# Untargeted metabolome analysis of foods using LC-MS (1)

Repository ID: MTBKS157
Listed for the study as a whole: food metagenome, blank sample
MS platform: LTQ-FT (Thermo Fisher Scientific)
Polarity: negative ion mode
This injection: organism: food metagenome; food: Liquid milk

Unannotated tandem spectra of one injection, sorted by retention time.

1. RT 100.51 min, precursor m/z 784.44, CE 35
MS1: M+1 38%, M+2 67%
# MZ,Height
439.265,3
454.188,100
748.403,18

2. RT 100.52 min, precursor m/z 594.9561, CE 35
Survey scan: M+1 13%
# MZ,Height
527.501,3
531.007,100
541.365,4
549.719,4
559.089,8
577.469,8

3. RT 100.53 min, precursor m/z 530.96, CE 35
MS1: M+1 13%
# MZ,Height
169.049,21
218.863,8
242.165,7
242.846,13
269.029,13
269.859,15
276.976,6
281.037,100
305.160,17
331.124,87
332.065,7
368.852,11
380.954,23
381.949,6
411.694,6
471.861,8
479.284,6
480.420,39
484.158,9
486.276,12
487.096,12
494.234,9
495.209,12
496.063,11
502.197,5
512.264,63
513.444,67
515.348,13

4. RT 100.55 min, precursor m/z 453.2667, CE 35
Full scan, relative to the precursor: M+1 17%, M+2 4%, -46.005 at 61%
# MZ,Height
407.405,100
435.172,5

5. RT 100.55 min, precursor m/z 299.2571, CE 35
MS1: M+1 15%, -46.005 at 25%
# MZ,Height
184.041,4
185.126,8
197.034,4
227.235,16
237.229,4
239.245,6
255.257,38
263.281,17
281.276,100
282.095,4
283.257,9

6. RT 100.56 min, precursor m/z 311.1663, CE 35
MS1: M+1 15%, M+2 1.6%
# MZ,Height
170.025,5
182.995,100
184.058,14
197.066,9
198.061,6
239.131,5
247.304,7
267.288,8
293.281,11

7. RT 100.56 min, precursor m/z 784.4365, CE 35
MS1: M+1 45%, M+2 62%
# MZ,Height
454.172,100
748.538,21

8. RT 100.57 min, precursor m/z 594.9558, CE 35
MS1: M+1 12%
# MZ,Height
531.136,100
551.492,4
559.363,4
576.379,11
577.495,11
578.560,5
579.757,10

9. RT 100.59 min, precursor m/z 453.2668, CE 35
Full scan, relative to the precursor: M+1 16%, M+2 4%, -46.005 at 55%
# MZ,Height
407.431,100
435.160,5

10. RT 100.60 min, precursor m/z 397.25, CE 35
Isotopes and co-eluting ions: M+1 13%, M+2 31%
# MZ,Height
223.135,3
303.254,3
313.080,26
317.285,16
334.965,5
339.409,19
343.270,100
343.877,3
353.359,32
355.276,5
359.312,4
361.430,5
379.219,28
381.675,5

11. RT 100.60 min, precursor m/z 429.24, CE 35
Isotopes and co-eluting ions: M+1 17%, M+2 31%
# MZ,Height
143.960,6
158.935,5
245.033,5
263.192,23
279.121,4
311.098,3
339.371,83
341.375,100
343.295,17
357.414,22
367.416,3
387.119,4
391.012,6
393.317,8
410.443,7
411.258,51

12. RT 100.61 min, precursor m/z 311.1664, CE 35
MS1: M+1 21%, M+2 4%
# MZ,Height
170.059,4
182.996,100
183.935,14
197.159,14
198.100,5
212.131,3
225.030,3
239.212,5
247.219,6
267.248,6
293.254,12

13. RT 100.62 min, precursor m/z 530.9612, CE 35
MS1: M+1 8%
# MZ,Height
168.908,30
218.981,36
269.042,32
271.037,9
280.970,100
284.932,14
305.365,52
306.189,5
308.699,13
325.361,5
331.099,59
332.191,9
367.264,5
381.085,81
441.127,7
449.969,5
474.285,5
480.435,47
484.288,9
486.389,27
487.433,8
488.669,7
490.062,19
494.053,19
495.983,23
503.547,14
512.203,52
513.463,44

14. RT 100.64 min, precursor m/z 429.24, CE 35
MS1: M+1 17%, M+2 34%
# MZ,Height
155.039,6
158.998,4
179.104,6
211.179,4
263.242,16
265.275,3
281.203,4
309.293,5
323.191,6
339.419,100
341.234,91
343.206,22
353.408,6
357.375,22
358.337,4
369.133,8
375.254,4
383.081,4
385.250,9
387.327,3
393.102,16
396.250,3
411.258,34
413.293,3
414.309,8

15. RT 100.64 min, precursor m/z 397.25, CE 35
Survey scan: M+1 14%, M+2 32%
# MZ,Height
267.078,6
309.094,5
310.994,3
317.264,7
323.285,6
325.240,45
335.351,9
337.331,6
339.417,23
343.264,100
351.397,12
353.372,24
361.392,6
379.111,18
380.167,5

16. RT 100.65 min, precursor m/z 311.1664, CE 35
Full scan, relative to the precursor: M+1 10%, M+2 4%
# MZ,Height
169.920,6
182.943,100
184.008,11
196.997,10
198.092,6
212.019,3
239.130,5
247.254,6
249.299,5
267.171,5
293.290,10

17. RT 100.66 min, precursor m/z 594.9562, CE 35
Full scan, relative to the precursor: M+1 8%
# MZ,Height
531.118,100
532.104,4
532.966,3
535.573,3
549.570,3
559.906,3
576.466,12
577.470,8
579.222,9
580.016,4

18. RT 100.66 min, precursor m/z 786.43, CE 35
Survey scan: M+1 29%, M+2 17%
# MZ,Height
441.161,7
454.205,24
455.350,40
456.221,100
748.539,8
749.515,5
750.427,11

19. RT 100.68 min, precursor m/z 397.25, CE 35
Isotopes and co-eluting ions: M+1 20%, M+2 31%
# MZ,Height
150.881,6
316.983,6
323.266,3
325.276,57
335.416,4
339.305,22
343.339,100
351.317,19
352.683,15
361.061,4
379.259,27
381.080,5

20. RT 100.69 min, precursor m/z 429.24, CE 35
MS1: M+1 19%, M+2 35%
# MZ,Height
159.066,6
178.885,7
213.244,4
321.332,6
323.306,6
325.225,13
328.970,3
339.306,91
341.253,100
343.261,6
354.778,5
357.304,9
375.147,6
383.080,4
385.264,8
393.152,11
411.290,33
414.397,3

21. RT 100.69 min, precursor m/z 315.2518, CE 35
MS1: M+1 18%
# MZ,Height
297.274,100

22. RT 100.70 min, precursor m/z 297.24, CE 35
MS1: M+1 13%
# MZ,Height
182.976,25
184.012,4
253.261,100
279.273,38

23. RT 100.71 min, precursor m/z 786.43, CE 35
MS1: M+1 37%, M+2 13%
# MZ,Height
441.225,4
454.188,23
455.357,22
456.278,100
748.417,8
750.604,12

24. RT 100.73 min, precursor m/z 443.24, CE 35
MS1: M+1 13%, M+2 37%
# MZ,Height
143.132,4
178.969,5
225.058,3
241.143,4
253.188,3
259.121,6
271.190,7
277.257,13
279.175,7
282.960,4
295.338,10
311.371,14
313.086,6
335.275,10
337.387,19
339.297,9
353.374,66
355.294,11
357.422,4
369.104,9
371.189,10
387.420,100
389.405,16
397.272,5
399.396,3
407.207,29
424.397,11
425.296,37

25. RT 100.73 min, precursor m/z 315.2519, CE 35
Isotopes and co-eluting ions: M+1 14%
# MZ,Height
297.320,100

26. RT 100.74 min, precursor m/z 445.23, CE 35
# MZ,Height
259.253,17
262.197,17
277.253,38
285.171,12
303.154,25
333.103,13
337.220,14
339.231,27
346.053,13
353.242,66
355.221,23
356.358,11
365.788,14
373.336,10
381.173,60
387.436,19
388.324,100
389.365,40
390.274,24
391.002,21
399.462,16
401.318,25
407.353,46
408.659,16
409.427,57
417.259,33
426.839,41
427.524,40

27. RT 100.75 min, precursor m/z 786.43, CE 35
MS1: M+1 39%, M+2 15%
# MZ,Height
441.180,5
454.334,30
455.508,30
456.246,100
748.585,10
749.455,4
750.491,23

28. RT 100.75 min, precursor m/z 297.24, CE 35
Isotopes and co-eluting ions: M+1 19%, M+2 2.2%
# MZ,Height
183.032,25
184.048,4
253.273,100
279.244,37

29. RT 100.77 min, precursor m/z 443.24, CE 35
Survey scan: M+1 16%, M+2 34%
# MZ,Height
179.107,14
199.164,6
253.317,11
257.246,5
259.281,16
277.290,20
285.053,8
293.077,5
295.142,4
311.239,7
325.144,4
326.847,4
335.303,14
337.229,4
339.418,10
353.293,70
355.390,15
369.285,10
371.057,11
383.123,6
387.374,100
389.471,36
399.275,14
400.659,6
405.280,6
407.343,52
424.119,18
425.355,45

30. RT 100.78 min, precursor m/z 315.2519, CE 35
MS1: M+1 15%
# MZ,Height
253.225,100
297.279,69

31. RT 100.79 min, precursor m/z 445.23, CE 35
# MZ,Height
172.163,8
183.213,16
197.062,8
209.246,8
225.276,16
227.139,15
277.311,17
336.348,11
337.259,38
338.275,16
340.142,17
343.242,10
353.326,100
354.293,28
355.338,12
373.313,15
381.181,79
388.456,63
389.406,43
390.407,20
393.061,7
401.193,49
407.462,11
408.430,12
409.262,54
417.228,15
426.440,35
427.474,59

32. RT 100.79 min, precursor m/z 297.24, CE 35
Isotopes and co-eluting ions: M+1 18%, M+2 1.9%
# MZ,Height
182.992,20
184.042,4
253.253,100
279.276,39

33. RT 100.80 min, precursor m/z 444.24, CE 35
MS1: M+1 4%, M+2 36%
# MZ,Height
287.199,3
307.357,3
311.268,5
337.075,5
338.211,9
351.723,6
353.292,15
354.390,10
369.424,4
387.366,100
388.327,24
389.298,46
400.376,3
408.310,18
424.868,12
425.787,19
427.018,17

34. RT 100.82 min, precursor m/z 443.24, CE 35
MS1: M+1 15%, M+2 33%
# MZ,Height
169.220,5
212.895,5
225.151,8
259.151,3
267.109,3
269.277,4
277.252,7
285.123,3
287.028,4
321.184,5
329.384,5
335.340,16
337.201,10
339.387,12
353.356,53
362.689,7
381.398,6
382.167,5
383.380,8
387.432,100
388.423,8
389.314,18
399.328,6
407.496,24
415.119,6
424.215,8
425.230,25

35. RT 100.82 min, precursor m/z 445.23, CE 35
# MZ,Height
225.099,13
253.846,10
255.046,23
259.101,10
295.244,17
337.258,38
338.399,10
353.341,45
355.252,10
360.920,12
365.313,10
370.432,18
371.381,22
377.415,11
381.081,71
387.302,16
388.430,100
389.266,37
390.403,67
392.095,9
401.279,44
407.138,11
408.315,14
409.339,44
417.445,17
418.345,10
426.297,14
427.301,74

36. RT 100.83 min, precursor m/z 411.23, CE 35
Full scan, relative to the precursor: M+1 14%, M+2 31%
# MZ,Height
144.876,4
273.237,4
281.275,25
294.994,5
300.283,4
309.285,4
319.155,4
320.864,9
339.296,100
353.394,6
357.292,64
365.216,7
367.377,8
375.212,7
384.964,4
390.400,20
391.428,16
392.392,61
393.322,98
395.348,10

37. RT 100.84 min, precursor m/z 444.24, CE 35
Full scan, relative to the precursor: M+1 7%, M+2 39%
# MZ,Height
165.123,3
255.268,4
337.662,4
338.342,10
341.258,3
351.404,4
354.392,13
355.809,8
360.410,7
364.348,3
385.179,5
387.381,100
389.431,24
399.398,12
408.301,8
416.487,5
425.133,17
426.275,12

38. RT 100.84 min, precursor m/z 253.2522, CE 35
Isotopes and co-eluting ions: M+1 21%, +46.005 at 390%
# MZ,Height
149.157,4
155.156,3
209.022,12
216.958,3
235.167,27
237.190,100

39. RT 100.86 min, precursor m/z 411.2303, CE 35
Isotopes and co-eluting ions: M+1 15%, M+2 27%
# MZ,Height
195.017,4
339.366,100
357.230,42
357.857,5
363.244,3
365.451,8
370.182,3
374.156,4
390.314,13
391.657,12

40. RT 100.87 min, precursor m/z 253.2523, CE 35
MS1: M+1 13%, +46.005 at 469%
# MZ,Height
209.100,8
235.191,41
237.251,100
249.158,3

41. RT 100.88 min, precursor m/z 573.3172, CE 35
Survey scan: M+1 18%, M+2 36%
# MZ,Height
519.481,100
555.426,4

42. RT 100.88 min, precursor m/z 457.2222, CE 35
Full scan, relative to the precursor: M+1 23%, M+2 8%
# MZ,Height
377.357,100

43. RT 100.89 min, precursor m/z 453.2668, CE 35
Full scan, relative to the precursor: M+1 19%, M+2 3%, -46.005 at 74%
# MZ,Height
200.905,6
407.340,68
408.343,100
435.172,6
436.228,6

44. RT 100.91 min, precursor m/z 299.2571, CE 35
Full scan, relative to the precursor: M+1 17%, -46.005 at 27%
# MZ,Height
185.059,6
225.037,6
227.150,7
239.161,5
253.292,100
254.262,38
263.244,46
279.343,6
280.817,52

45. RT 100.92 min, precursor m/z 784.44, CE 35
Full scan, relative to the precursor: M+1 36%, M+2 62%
# MZ,Height
439.259,5
454.269,100
748.550,17

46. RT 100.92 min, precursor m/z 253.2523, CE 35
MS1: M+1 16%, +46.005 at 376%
# MZ,Height
209.204,9
223.220,3
225.239,39
235.275,18
237.197,100

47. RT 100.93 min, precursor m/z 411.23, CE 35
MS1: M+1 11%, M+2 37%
# MZ,Height
125.096,3
184.812,4
271.061,4
326.001,4
327.006,7
339.391,100
349.296,4
357.256,30
364.275,5
365.134,8
367.330,26
375.325,8
390.322,28
391.377,6
392.441,91
393.351,62
395.186,9

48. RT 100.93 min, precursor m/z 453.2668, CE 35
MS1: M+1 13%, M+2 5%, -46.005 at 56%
# MZ,Height
200.887,4
407.388,100
408.367,99
435.104,7
436.208,6

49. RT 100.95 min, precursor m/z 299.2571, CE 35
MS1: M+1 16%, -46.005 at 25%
# MZ,Height
227.234,3
253.214,55
263.242,18
279.302,3
281.181,100

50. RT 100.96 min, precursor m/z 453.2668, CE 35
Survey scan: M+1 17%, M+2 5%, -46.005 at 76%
# MZ,Height
407.292,100
435.076,5

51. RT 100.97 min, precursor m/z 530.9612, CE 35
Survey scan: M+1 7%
# MZ,Height
168.843,16
218.940,16
231.084,4
257.895,4
269.085,27
281.016,100
308.330,3
319.084,7
330.995,100
332.118,6
381.096,39
381.919,7
449.150,5
450.482,3
457.329,7
476.854,8
479.364,5
480.484,11
481.288,3
485.295,3
486.432,6
493.106,4
494.257,4
495.315,12
512.326,8
513.361,29
515.685,4
